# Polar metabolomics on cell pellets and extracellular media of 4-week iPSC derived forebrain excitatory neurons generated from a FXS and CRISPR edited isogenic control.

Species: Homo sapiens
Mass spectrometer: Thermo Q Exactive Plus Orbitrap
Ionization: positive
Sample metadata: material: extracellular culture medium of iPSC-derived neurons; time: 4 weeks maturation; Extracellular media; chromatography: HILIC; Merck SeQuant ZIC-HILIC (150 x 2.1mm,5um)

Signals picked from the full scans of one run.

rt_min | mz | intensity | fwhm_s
0.56 | 116.071 | 2.9e6 | 51
0.68 | 114.067 | 2.2e6 | 52
0.70 | 88.076 | 4.6e6 | 20
0.70 | 74.097 | 4.4e6 | 31
0.70 | 73.077 | 1.4e6 | 51
0.70 | 114.092 | 1.2e6 | 57
0.70 | 112.087 | 1.1e6 | 90
0.75 | 128.954 | 7.1e6 | 6
0.80 | 98.072 | 1.6e6 | 61
0.83 | 97.077 | 1.2e6 | 57
0.95 | 88.076 | 3.8e6 | 32
0.97 | 131.118 | 1.3e6 | 116
0.99 | 74.097 | 3.5e6 | 12
1.16 | 237.196 | 9.7e5 | 60
1.24 | 171.149 | 3.0e6 | 102
1.24 | 130.159 | 2.9e6 | 38
1.26 | 116.071 | 2.7e6 | 38
1.43 | 74.097 | 2.8e6 | 7
1.75 | 74.097 | 3.4e6 | 25
1.75 | 114.092 | 9.1e5 | 39
1.79 | 88.076 | 3.8e6 | 10
1.82 | 116.144 | 1.7e6 | 32
1.99 | 116.071 | 1.9e6 | 27
1.99 | 293.191 | 9.2e5 | 7
2.01 | 432.238 | 6.6e6 | 7
2.01 | 393.286 | 6.5e6 | 9
2.01 | 376.259 | 3.8e6 | 9
2.01 | 413.176 | 7.2e5 | 6
2.04 | 387.180 | 3.4e7 | 10
2.04 | 404.207 | 1.7e7 | 9
2.04 | 105.070 | 4.3e6 | 9
2.04 | 74.097 | 2.5e6 | 17
2.04 | 267.123 | 2.2e6 | 10
2.04 | 121.065 | 1.6e6 | 9
2.04 | 243.183 | 8.5e5 | 11
2.08 | 119.035 | 1.4e6 | 11
2.08 | 160.062 | 9.9e5 | 13
2.08 | 71.049 | 7.3e5 | 14
2.11 | 470.143 | 8.1e8 | 13
2.11 | 136.062 | 5.3e7 | 13
2.11 | 939.279 | 5.0e7 | 11
2.11 | 265.047 | 3.6e7 | 13
2.11 | 97.029 | 3.5e6 | 7
2.11 | 176.995 | 3.0e6 | 11
2.11 | 104.364 | 2.3e6 | 8
2.11 | 117.535 | 1.8e6 | 10
2.11 | 856.316 | 1.3e6 | 7
2.11 | 137.059 | 1.1e6 | 11
2.11 | 206.093 | 9.4e5 | 11
2.13 | 98.985 | 5.3e6 | 11
2.13 | 71.048 | 1.1e6 | 10
2.13 | 104.475 | 8.5e5 | 8
2.15 | 206.104 | 1.1e8 | 13
2.15 | 470.179 | 5.3e6 | 11
2.15 | 140.011 | 4.1e6 | 11
2.15 | 207.101 | 2.1e6 | 13
2.15 | 470.189 | 1.6e6 | 13
2.15 | 470.208 | 1.1e6 | 11
2.15 | 470.089 | 1.0e6 | 11
2.15 | 470.069 | 9.5e5 | 14
2.15 | 284.207 | 8.8e5 | 8
2.18 | 492.125 | 2.5e6 | 23
2.18 | 240.180 | 2.2e6 | 8
2.18 | 470.219 | 8.2e5 | 10
2.22 | 408.188 | 1.4e7 | 10
2.22 | 961.262 | 1.6e6 | 21
2.29 | 236.128 | 7.3e5 | 10
2.34 | 226.180 | 1.8e6 | 9
2.34 | 244.191 | 9.9e5 | 9
2.37 | 309.148 | 1.1e7 | 7
2.37 | 200.128 | 9.4e5 | 7
2.39 | 708.242 | 1.5e6 | 6
2.39 | 156.138 | 1.4e6 | 10
2.39 | 276.196 | 8.8e5 | 190
2.41 | 338.146 | 1.5e7 | 9
2.41 | 611.190 | 8.0e5 | 11
2.44 | 275.139 | 2.0e6 | 7
2.44 | 184.061 | 1.3e6 | 7
2.44 | 113.108 | 9.3e5 | 17
2.46 | 302.196 | 9.2e6 | 6
2.46 | 137.046 | 7.4e6 | 6
2.46 | 203.091 | 6.9e6 | 7
2.46 | 339.130 | 1.9e6 | 7
2.46 | 361.112 | 1.1e6 | 6
2.46 | 192.160 | 7.4e5 | 7
2.49 | 488.154 | 1.7e7 | 7
2.49 | 88.076 | 4.2e6 | 13
2.49 | 114.092 | 2.7e6 | 6
2.49 | 116.071 | 2.2e6 | 14
2.49 | 239.149 | 1.4e6 | 7
2.49 | 510.136 | 1.0e6 | 6
2.49 | 104.071 | 9.3e5 | 80
2.49 | 100.112 | 8.6e5 | 30
2.51 | 171.113 | 3.2e6 | 67
2.51 | 130.159 | 1.9e6 | 16
2.51 | 195.123 | 1.1e6 | 17
2.51 | 131.118 | 1.1e6 | 36
2.51 | 90.092 | 1.0e6 | 27
2.51 | 98.072 | 8.1e5 | 53
2.51 | 354.145 | 7.7e5 | 14
2.53 | 123.056 | 1.5e6 | 36
2.53 | 72.081 | 8.0e5 | 19
2.58 | 422.083 | 2.1e6 | 50
2.58 | 130.159 | 1.9e6 | 6
2.61 | 400.101 | 1.7e8 | 41
2.61 | 114.092 | 3.0e6 | 14
2.61 | 799.196 | 1.9e6 | 41
2.63 | 88.076 | 4.1e6 | 10
2.65 | 267.145 | 1.2e6 | 20
2.68 | 160.076 | 1.5e6 | 16
2.68 | 821.178 | 9.0e5 | 47
2.68 | 255.145 | 8.4e5 | 19
2.70 | 130.159 | 1.9e6 | 14
2.70 | 72.081 | 9.4e5 | 9
2.72 | 206.104 | 4.4e7 | 27
2.72 | 338.146 | 4.4e7 | 24
2.80 | 207.101 | 8.6e5 | 26
2.87 | 113.108 | 1.8e6 | 26
2.87 | 72.081 | 1.0e6 | 13
2.87 | 126.078 | 7.8e5 | 7
2.92 | 178.123 | 2.2e6 | 52
2.92 | 83.061 | 8.2e5 | 7
2.92 | 224.103 | 7.6e5 | 19
2.92 | 118.087 | 7.3e5 | 83
2.92 | 206.139 | 7.3e5 | 24
2.94 | 154.072 | 1.2e7 | 19
2.94 | 114.066 | 1.3e6 | 26
2.96 | 116.071 | 2.2e6 | 66
2.99 | 224.114 | 1.1e8 | 19
2.99 | 225.111 | 2.1e6 | 17
2.99 | 126.078 | 1.2e6 | 13
3.03 | 104.107 | 1.1e6 | 41
3.03 | 111.092 | 1.1e6 | 40
3.06 | 79.022 | 1.9e6 | 6
3.08 | 88.076 | 4.5e6 | 31
3.13 | 355.063 | 3.3e6 | 14
3.13 | 208.154 | 1.1e6 | 23
3.15 | 186.113 | 2.9e6 | 46
3.15 | 196.119 | 8.9e5 | 19
3.18 | 202.180 | 5.1e6 | 19
3.18 | 79.022 | 4.3e6 | 14
3.20 | 123.055 | 3.5e7 | 13
3.20 | 130.159 | 2.1e6 | 49
3.23 | 113.108 | 2.0e6 | 21
3.23 | 172.097 | 1.6e6 | 107
3.32 | 167.093 | 7.5e6 | 16
3.35 | 74.097 | 4.6e6 | 70
3.35 | 100.113 | 8.8e5 | 27
3.47 | 246.170 | 8.9e6 | 25
3.47 | 104.107 | 1.1e6 | 33
3.54 | 113.108 | 2.4e6 | 33
3.54 | 247.173 | 1.1e6 | 25
3.56 | 111.092 | 1.2e6 | 33
3.59 | 72.081 | 1.3e6 | 30
3.59 | 134.060 | 7.7e5 | 4
3.66 | 74.097 | 4.8e6 | 22
3.66 | 171.149 | 3.3e6 | 155
3.66 | 116.071 | 1.7e6 | 17
3.66 | 72.081 | 1.3e6 | 6
3.66 | 90.092 | 1.0e6 | 91
3.68 | 73.077 | 1.1e6 | 53
3.71 | 170.081 | 8.4e7 | 14
3.71 | 152.071 | 1.1e7 | 14
3.71 | 134.060 | 2.0e6 | 11
3.71 | 104.107 | 1.1e6 | 19
3.71 | 113.071 | 8.2e5 | 10
3.73 | 88.076 | 4.6e6 | 16
3.73 | 100.113 | 8.9e5 | 13
3.75 | 74.097 | 4.9e6 | 11
3.78 | 118.087 | 7.6e5 | 40
3.80 | 150.055 | 9.5e6 | 14
3.80 | 111.092 | 1.4e6 | 16
3.80 | 97.076 | 1.3e6 | 81
3.80 | 98.072 | 1.3e6 | 53
3.83 | 168.066 | 1.0e7 | 14
3.83 | 226.119 | 3.6e6 | 26
3.85 | 83.061 | 1.0e6 | 107
3.87 | 233.158 | 1.5e6 | 23
3.87 | 131.118 | 1.1e6 | 117
3.87 | 114.092 | 9.9e5 | 78
3.90 | 171.113 | 2.0e6 | 16
3.97 | 232.154 | 1.2e7 | 23
3.97 | 111.092 | 1.1e6 | 12
4.02 | 88.076 | 4.0e6 | 6
4.02 | 150.113 | 1.3e6 | 20
4.07 | 104.107 | 1.1e6 | 7
4.09 | 128.954 | 1.2e6 | 72
4.14 | 268.104 | 1.8e6 | 17
4.21 | 74.061 | 1.0e6 | 23
4.26 | 113.108 | 2.3e6 | 9
4.26 | 104.107 | 8.8e5 | 12
4.36 | 113.108 | 2.4e6 | 6
4.36 | 111.092 | 1.3e6 | 22
4.41 | 305.124 | 1.2e7 | 22
4.41 | 220.118 | 1.0e7 | 19
4.41 | 114.092 | 9.6e5 | 29
4.41 | 242.100 | 9.0e5 | 23
4.41 | 100.113 | 8.6e5 | 26
4.48 | 136.062 | 1.9e6 | 49
4.48 | 111.092 | 1.3e6 | 19
4.48 | 245.095 | 1.0e6 | 23
4.48 | 73.077 | 7.4e5 | 7
4.50 | 114.066 | 5.7e6 | 4
4.50 | 104.107 | 8.7e5 | 22
4.53 | 116.071 | 1.6e6 | 43
4.55 | 171.113 | 2.1e6 | 30
4.60 | 88.076 | 3.9e6 | 56
4.60 | 115.087 | 7.3e5 | 12
4.62 | 114.067 | 1.4e7 | 14
4.62 | 74.097 | 4.7e6 | 9
4.62 | 103.055 | 2.7e6 | 4
4.62 | 100.112 | 9.8e5 | 67
4.65 | 166.086 | 1.3e8 | 4
4.65 | 86.061 | 8.8e5 | 17
4.67 | 218.139 | 9.6e6 | 16
4.67 | 250.051 | 8.1e5 | 21
4.69 | 234.077 | 3.4e6 | 28
4.72 | 131.049 | 4.7e6 | 6
4.72 | 166.078 | 3.4e6 | 13
4.72 | 120.076 | 2.6e6 | 11
4.72 | 166.101 | 1.2e6 | 6
4.72 | 166.107 | 9.0e5 | 14
4.74 | 116.071 | 2.3e6 | 21
4.74 | 166.068 | 9.9e5 | 13
4.74 | 166.154 | 8.0e5 | 13
4.74 | 120.123 | 7.5e5 | 18
4.77 | 212.095 | 1.5e7 | 51
4.77 | 387.194 | 1.4e6 | 21
4.77 | 102.047 | 1.3e6 | 7
4.77 | 161.108 | 1.1e6 | 14
4.79 | 120.081 | 7.5e8 | 14
4.79 | 121.084 | 6.4e7 | 14
4.79 | 103.055 | 4.8e7 | 14
4.79 | 144.081 | 2.6e7 | 14
4.79 | 118.065 | 2.3e7 | 14
4.79 | 149.060 | 9.3e6 | 14
4.79 | 207.113 | 6.7e6 | 16
4.79 | 107.049 | 6.4e6 | 14
4.79 | 91.055 | 4.6e6 | 14
4.79 | 167.083 | 4.1e6 | 14
4.79 | 418.112 | 3.7e6 | 23
4.79 | 148.076 | 1.8e6 | 13
4.79 | 188.068 | 1.7e6 | 13
4.79 | 192.102 | 9.5e5 | 16
4.79 | 397.110 | 9.4e5 | 13
4.79 | 77.039 | 7.6e5 | 13
4.81 | 166.086 | 9.7e8 | 14
4.81 | 190.086 | 9.1e6 | 14
4.81 | 131.049 | 8.6e6 | 10
4.81 | 126.101 | 2.7e6 | 13
4.81 | 244.098 | 1.3e6 | 27
4.81 | 105.070 | 1.0e6 | 14
4.81 | 119.073 | 9.6e5 | 10
4.81 | 440.094 | 9.5e5 | 17
4.81 | 132.081 | 8.5e5 | 10
4.81 | 172.076 | 8.2e5 | 14
4.81 | 214.091 | 7.4e5 | 50
4.84 | 210.050 | 4.0e6 | 18
4.84 | 172.106 | 2.9e6 | 16
4.84 | 121.078 | 2.6e6 | 4
4.84 | 120.088 | 1.4e6 | 17
4.84 | 213.098 | 1.3e6 | 50
4.84 | 93.070 | 8.4e5 | 14
4.84 | 120.124 | 7.3e5 | 7
4.86 | 120.090 | 1.3e6 | 17
4.88 | 171.113 | 4.0e6 | 47
4.91 | 166.081 | 2.8e6 | 6
4.93 | 302.125 | 6.1e6 | 10
4.93 | 330.060 | 2.2e6 | 14
4.95 | 253.121 | 8.2e5 | 17
4.98 | 200.054 | 2.1e6 | 17
5.00 | 159.028 | 2.5e7 | 17
5.00 | 175.002 | 3.4e6 | 19
5.00 | 295.066 | 2.1e6 | 16
5.03 | 137.046 | 1.0e8 | 14
5.03 | 112.051 | 6.5e6 | 7
5.03 | 88.076 | 4.4e6 | 11
5.03 | 113.108 | 2.7e6 | 40
5.03 | 138.043 | 1.4e6 | 16
5.03 | 139.098 | 9.7e5 | 14
5.03 | 139.123 | 9.2e5 | 59
5.03 | 86.097 | 8.6e5 | 81
5.03 | 178.072 | 7.6e5 | 13
5.05 | 250.080 | 7.3e5 | 13
5.07 | 182.104 | 2.5e6 | 13
5.10 | 74.097 | 5.5e6 | 34
5.10 | 114.055 | 1.7e6 | 13
5.10 | 111.092 | 1.2e6 | 6
5.12 | 112.051 | 5.9e6 | 14
5.15 | 86.097 | 9.1e6 | 6
5.17 | 72.081 | 1.7e6 | 98
5.17 | 268.140 | 7.9e5 | 10
5.19 | 126.066 | 8.6e5 | 17
5.24 | 132.102 | 1.1e8 | 7
5.24 | 209.092 | 6.6e6 | 12
5.24 | 192.066 | 2.3e6 | 11
5.24 | 94.066 | 1.1e6 | 12
5.24 | 136.076 | 9.6e5 | 13
5.27 | 222.116 | 6.5e6 | 47
5.27 | 116.071 | 1.9e6 | 27
5.27 | 139.119 | 1.7e6 | 13
5.27 | 104.071 | 1.1e6 | 34
5.27 | 283.070 | 8.5e5 | 7
5.27 | 221.092 | 7.9e5 | 11
5.29 | 277.062 | 3.8e6 | 9
5.29 | 302.114 | 7.8e5 | 7
5.31 | 500.190 | 1.1e6 | 11
5.31 | 95.061 | 7.3e5 | 27
5.34 | 737.285 | 4.3e6 | 10
5.34 | 124.087 | 2.9e6 | 9
5.34 | 168.077 | 1.9e6 | 13
5.34 | 515.161 | 9.1e5 | 11
5.34 | 156.077 | 8.9e5 | 21
5.36 | 975.384 | 1.2e6 | 10
5.38 | 198.087 | 3.7e7 | 13
5.38 | 110.072 | 2.6e6 | 14
5.38 | 460.214 | 9.5e5 | 18
5.41 | 284.164 | 9.0e6 | 16
5.41 | 436.186 | 1.4e6 | 11
5.41 | 450.193 | 1.1e6 | 11
5.43 | 238.989 | 1.1e6 | 27
5.46 | 204.123 | 1.2e7 | 14
5.46 | 133.106 | 1.0e7 | 8
5.46 | 99.091 | 1.7e6 | 8
5.48 | 285.167 | 1.1e6 | 14
5.50 | 86.097 | 1.7e8 | 8
5.50 | 239.096 | 1.5e7 | 15
5.50 | 715.303 | 1.3e7 | 15
5.50 | 239.082 | 3.3e6 | 11
5.50 | 239.086 | 2.7e6 | 20
5.53 | 132.102 | 4.4e8 | 7
5.53 | 86.097 | 2.5e8 | 8
5.53 | 477.205 | 2.5e8 | 17
5.53 | 953.402 | 2.3e6 | 15
5.53 | 152.037 | 1.5e6 | 15
5.53 | 87.094 | 9.0e5 | 6
5.53 | 221.095 | 7.8e5 | 17
5.53 | 242.098 | 7.5e5 | 17
5.55 | 239.106 | 1.8e9 | 18
5.55 | 370.200 | 5.3e7 | 15
5.55 | 240.104 | 1.2e7 | 17
5.57 | 131.118 | 3.1e6 | 64
5.57 | 132.107 | 3.0e6 | 11
5.57 | 134.106 | 2.5e6 | 15
5.57 | 132.095 | 1.4e6 | 13
5.60 | 86.097 | 2.7e8 | 11
5.60 | 133.105 | 3.1e7 | 15
5.60 | 173.129 | 5.0e6 | 17
5.60 | 239.122 | 4.0e6 | 20
5.60 | 239.075 | 1.4e6 | 15
5.62 | 132.098 | 3.7e6 | 13
5.62 | 132.097 | 3.6e6 | 15
5.62 | 239.079 | 2.6e6 | 21
5.62 | 239.129 | 2.4e6 | 17
5.62 | 80.050 | 1.2e6 | 15
5.62 | 132.112 | 1.1e6 | 13
5.62 | 132.091 | 1.1e6 | 10
5.62 | 372.207 | 9.8e5 | 7
5.64 | 133.099 | 2.1e6 | 15
5.64 | 239.137 | 1.4e6 | 20
5.67 | 118.087 | 2.7e7 | 14
5.67 | 116.071 | 2.2e6 | 27
5.69 | 74.097 | 3.8e6 | 17
5.69 | 132.108 | 2.4e6 | 14
5.71 | 104.053 | 5.8e6 | 7
5.71 | 146.060 | 4.8e6 | 7
5.71 | 388.157 | 3.5e6 | 11
5.74 | 150.058 | 5.5e7 | 13
5.74 | 133.032 | 2.0e7 | 13
5.74 | 102.055 | 1.2e6 | 14
5.74 | 297.159 | 7.6e5 | 13
5.74 | 205.087 | 7.3e5 | 6
5.76 | 443.196 | 2.0e7 | 11
5.76 | 737.285 | 4.0e6 | 10
5.76 | 118.065 | 2.5e6 | 14
5.76 | 156.072 | 1.9e6 | 11
5.76 | 170.060 | 1.1e6 | 14
5.76 | 515.161 | 8.8e5 | 11
5.78 | 188.071 | 1.1e8 | 14
5.78 | 205.097 | 9.4e7 | 14
5.78 | 499.187 | 7.0e6 | 11
5.78 | 146.060 | 4.9e6 | 9
5.78 | 130.159 | 3.7e6 | 17
5.78 | 132.081 | 2.2e6 | 14
5.81 | 159.092 | 3.1e6 | 14
5.81 | 144.081 | 2.6e6 | 14
5.83 | 113.108 | 3.1e6 | 20
5.83 | 115.123 | 1.3e6 | 44
5.83 | 302.114 | 9.9e5 | 13
5.85 | 261.088 | 1.5e7 | 14
5.85 | 277.062 | 5.4e6 | 13
5.85 | 88.076 | 4.8e6 | 20
5.85 | 138.055 | 1.4e6 | 6
5.85 | 111.092 | 1.3e6 | 13
5.88 | 139.050 | 5.7e6 | 13
5.88 | 171.113 | 3.1e6 | 23
5.88 | 232.118 | 2.9e6 | 37
5.88 | 172.097 | 8.0e5 | 46
5.90 | 74.097 | 6.2e6 | 13
5.90 | 100.112 | 1.1e6 | 16
